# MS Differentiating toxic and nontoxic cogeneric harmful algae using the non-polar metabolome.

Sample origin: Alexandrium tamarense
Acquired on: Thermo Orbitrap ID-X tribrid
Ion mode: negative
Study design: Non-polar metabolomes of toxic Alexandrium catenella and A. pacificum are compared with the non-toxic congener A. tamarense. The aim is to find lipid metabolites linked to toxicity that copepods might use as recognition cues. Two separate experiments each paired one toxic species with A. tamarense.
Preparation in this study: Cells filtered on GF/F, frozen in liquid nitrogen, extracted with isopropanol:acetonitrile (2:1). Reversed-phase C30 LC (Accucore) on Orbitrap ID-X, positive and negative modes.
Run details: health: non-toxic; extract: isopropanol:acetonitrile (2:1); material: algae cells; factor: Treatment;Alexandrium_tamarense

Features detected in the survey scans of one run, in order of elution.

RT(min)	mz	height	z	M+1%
1.79	199.805	5.9e5	-	-
1.79	297.244	5.2e5	1	16
1.79	250.145	3.7e5	-	-
1.79	1053.510	1.8e5	-	-
1.79	153.868	1.7e5	-	-
1.79	653.301	1.5e5	-	-
1.79	993.507	1.4e5	1	96
1.79	201.802	1.4e5	-	-
1.79	447.221	1.4e5	-	-
1.79	400.213	1.0e5	-	-
1.80	691.349	6.4e5	1	47
1.80	1021.502	4.7e5	1	64
1.80	392.247	4.0e5	1	19
1.80	789.483	3.5e5	1	42
1.80	170.833	1.5e5	-	-
1.80	675.231	1.1e5	-	-
1.80	523.350	1.1e5	-	-
1.81	857.433	4.2e5	1	46
1.81	623.274	3.4e5	1	21
1.81	1023.517	3.4e5	1	56
1.81	805.326	2.2e5	1	60
1.81	463.292	1.5e5	-	-
1.81	707.365	1.4e5	-	-
1.81	558.364	1.3e5	-	-
1.81	172.830	1.3e5	-	-
1.81	168.836	1.2e5	-	-
1.81	155.865	1.1e5	-	-
1.81	526.288	1.1e5	-	-
1.81	243.197	1.1e5	-	-
1.82	656.401	5.2e5	1	36
1.82	499.269	3.6e5	1	26
1.82	577.284	3.3e5	1	36
1.82	731.365	3.1e5	1	43
1.82	1039.512	2.4e5	1	64
1.82	742.417	1.6e5	1	48
1.82	891.439	1.2e5	-	-
1.82	1054.514	1.2e5	-	-
1.82	584.756	1.1e5	-	-
1.82	664.373	1.1e5	-	-
1.82	719.365	6.0e5	1	50
1.82	571.288	3.3e5	-	-
1.82	551.243	2.7e5	1	27
1.82	515.266	2.5e5	1	48
1.82	341.269	1.5e5	-	-
1.82	505.011	1.0e5	-	-
1.83	369.207	6.4e5	1	23
1.83	635.307	3.2e5	1	29
1.83	675.247	2.5e5	1	36
1.83	561.270	2.0e5	-	-
1.83	741.260	2.0e5	1	49
1.83	367.216	1.6e5	-	-
1.83	200.859	1.3e5	-	-
1.84	608.380	4.1e5	1	43
1.84	629.258	3.1e5	1	31
1.84	299.099	1.5e5	-	-
1.84	833.342	1.5e5	-	-
1.84	241.011	1.2e5	-	-
1.84	440.998	1.1e5	-	-
1.84	973.426	1.0e5	-	-
1.84	601.029	9.9e4	-	-
1.85	909.449	2.6e5	1	54
1.85	536.345	1.9e5	-	-
1.85	663.426	1.8e5	1	45
1.85	668.957	1.2e5	-	-
1.85	409.215	1.0e5	-	-
1.86	725.379	5.6e5	1	34
1.86	784.994	2.1e5	-	-
1.86	1003.491	1.4e5	-	-
1.86	721.381	1.2e5	-	-
1.86	485.283	1.0e5	-	-
1.87	733.380	6.1e5	1	48
1.87	756.433	2.7e5	1	52
1.87	898.971	2.5e5	1	22
1.87	441.265	2.1e5	-	-
1.87	494.290	9.8e4	-	-
1.88	671.200	5.7e5	1	34
1.88	519.274	3.9e5	1	26
1.88	861.434	3.2e5	1	47
1.88	849.420	2.1e5	-	-
1.88	362.237	1.9e5	-	-
1.88	673.338	1.9e5	1	46
1.88	1049.533	1.7e5	1	67
1.88	847.358	1.0e5	-	-
1.88	416.338	1.0e5	-	-
1.89	826.460	5.6e5	1	42
1.89	474.344	3.9e5	1	25
1.89	701.210	3.8e5	1	47
1.89	418.263	3.2e5	-	-
1.89	659.236	2.5e5	1	54
1.89	419.301	2.1e5	-	-
1.89	830.442	1.0e5	-	-
1.89	295.228	1.0e5	-	-
1.90	1023.732	5.1e5	1	55
1.90	541.279	3.4e5	-	-
1.90	524.337	3.1e5	1	26
1.90	602.352	2.9e5	1	39
1.90	1174.546	2.1e5	1	92
1.90	735.396	1.4e5	-	-
1.90	677.315	1.3e5	-	-
1.90	255.233	1.2e5	-	-
1.90	1128.542	1.1e5	-	-
1.91	824.447	3.4e5	1	49
1.91	671.474	3.3e5	1	30
1.91	823.543	2.9e5	-	-
1.91	723.305	2.3e5	-	-
1.91	587.268	2.3e5	-	-
1.91	869.548	2.2e5	1	48
1.91	863.482	2.1e5	-	-
1.91	411.242	1.9e5	-	-
1.91	411.254	1.8e5	1	37
1.91	159.975	1.7e5	-	-
1.91	850.424	1.6e5	1	85
1.91	923.465	1.2e5	1	82
1.91	690.407	1.1e5	-	-
1.91	1160.554	1.0e5	-	-
1.92	835.416	6.2e5	1	34
1.92	863.426	6.0e5	-	-
1.92	935.465	5.4e5	1	43
1.92	629.225	5.0e5	1	45
1.92	1158.552	3.2e5	-	-
1.92	828.567	2.6e5	-	-
1.92	599.299	2.3e5	1	34
1.92	637.323	2.1e5	1	42
1.92	1263.360	2.0e5	1	114
1.92	889.442	1.7e5	1	66
1.92	897.387	1.4e5	1	50
1.92	897.441	1.1e5	-	-
1.93	891.457	4.1e5	1	49
1.93	903.530	3.7e5	1	49
1.93	757.511	3.5e5	1	47
1.93	899.403	2.7e5	1	51
1.93	969.433	2.5e5	-	-
1.93	1153.651	2.3e5	1	51
1.93	1155.666	2.1e5	1	72
1.93	303.200	1.9e5	-	-
1.93	695.368	1.9e5	-	-
1.93	397.238	1.7e5	-	-
1.93	879.421	1.7e5	1	45
1.93	455.269	1.4e5	-	-
1.93	735.487	1.3e5	-	-
1.93	879.474	1.0e5	-	-
1.94	455.244	4.1e5	1	30
1.94	737.172	4.0e5	1	44
1.94	861.465	4.0e5	-	-
1.94	353.215	2.7e5	1	28
1.94	1097.719	1.9e5	1	47
1.94	483.273	1.7e5	-	-
1.94	653.301	1.7e5	-	-
1.94	831.454	1.7e5	1	68
1.94	829.438	1.6e5	-	-
1.94	962.490	1.5e5	1	64
1.94	1152.638	1.4e5	-	-
1.94	1336.590	1.3e5	-	-
1.94	1169.646	1.3e5	-	-
1.94	931.381	1.1e5	-	-
1.94	425.327	1.1e5	-	-
1.94	962.395	1.1e5	-	-
1.94	844.947	1.1e5	-	-
1.94	1189.627	1.1e5	-	-
1.94	1171.662	1.0e5	1	63
1.94	824.546	1.0e5	-	-
1.94	672.185	6.0e5	1	19
1.94	681.419	3.3e5	-	-
1.94	717.396	3.2e5	1	38
1.94	1293.371	3.1e5	1	114
1.94	1247.365	2.8e5	1	117
1.94	383.223	2.8e5	-	-
1.94	783.162	2.5e5	1	67
1.94	743.347	1.8e5	-	-
1.94	741.349	1.8e5	-	-
1.94	683.435	1.8e5	-	-
1.94	173.436	1.7e5	-	-
1.94	659.155	1.7e5	1	53
1.94	243.197	1.5e5	-	-
1.94	679.407	1.0e5	-	-
1.95	536.345	6.0e5	1	35
1.95	399.218	2.9e5	1	38
1.95	264.161	2.3e5	-	-
1.95	1043.499	1.9e5	1	73
1.95	425.270	1.6e5	-	-
1.95	875.384	1.6e5	1	40
1.95	401.142	1.6e5	-	-
1.95	895.426	1.4e5	-	-
1.95	297.222	1.3e5	-	-
1.95	349.205	1.1e5	-	-
1.96	851.447	5.0e5	1	48
1.96	897.372	4.6e5	1	55
1.96	439.286	2.0e5	-	-
1.96	417.211	1.9e5	1	35
1.96	1025.479	1.7e5	1	85
1.96	505.303	1.7e5	-	-
1.96	707.435	1.6e5	-	-
1.96	170.833	1.5e5	-	-
1.96	457.296	1.3e5	-	-
1.97	273.187	4.9e5	-	-
1.97	689.246	3.8e5	1	63
1.97	875.444	2.7e5	-	-
1.97	373.111	2.7e5	-	-
1.97	407.187	1.3e5	-	-
1.97	1051.549	1.3e5	-	-
